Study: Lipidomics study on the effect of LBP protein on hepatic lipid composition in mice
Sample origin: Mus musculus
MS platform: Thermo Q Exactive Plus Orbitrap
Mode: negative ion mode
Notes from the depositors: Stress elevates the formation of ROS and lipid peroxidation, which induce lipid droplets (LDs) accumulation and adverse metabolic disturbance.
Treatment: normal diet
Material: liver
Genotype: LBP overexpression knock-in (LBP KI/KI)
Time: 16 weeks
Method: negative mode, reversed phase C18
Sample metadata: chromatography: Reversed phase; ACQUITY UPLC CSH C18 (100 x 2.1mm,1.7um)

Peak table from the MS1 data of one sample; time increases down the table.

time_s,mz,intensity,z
860,686.8339,6.2e4,-
860,730.8184,5.5e4,-
860,334.8954,5.3e4,-
860,782.8266,5.1e4,-
860,325.8601,5.0e4,-
860,215.0271,4.4e4,-
861,693.5926,2.2e5,1
861,748.6033,2.1e5,-
861,536.8807,1.5e5,-
861,504.8620,1.4e5,-
861,240.9269,8.1e4,-
861,662.8318,6.8e4,-
861,779.5327,6.7e4,-
861,636.8242,6.2e4,-
861,475.8839,5.5e4,-
861,205.0237,5.1e4,-
861,900.7657,4.9e4,-
861,476.7948,4.6e4,-
861,368.9056,4.3e4,-
861,583.8814,4.2e4,-
861,363.9403,4.2e4,-
862,656.8818,2.0e5,-
862,640.8371,1.2e5,-
862,870.6989,7.6e4,-
862,566.8338,7.4e4,-
862,385.9364,6.8e4,-
862,395.9057,5.1e4,-
862,740.8429,4.9e4,-
862,522.8314,4.9e4,-
862,575.8608,4.4e4,-
862,514.8167,4.3e4,-
862,772.7985,4.3e4,-
864,238.9299,2.1e5,-
864,792.5331,1.9e5,1
864,710.6266,1.2e5,1
864,453.9232,1.0e5,-
864,700.5976,9.1e4,-
864,776.8120,5.8e4,-
865,301.5421,8.2e4,-
866,512.8754,9.3e4,-
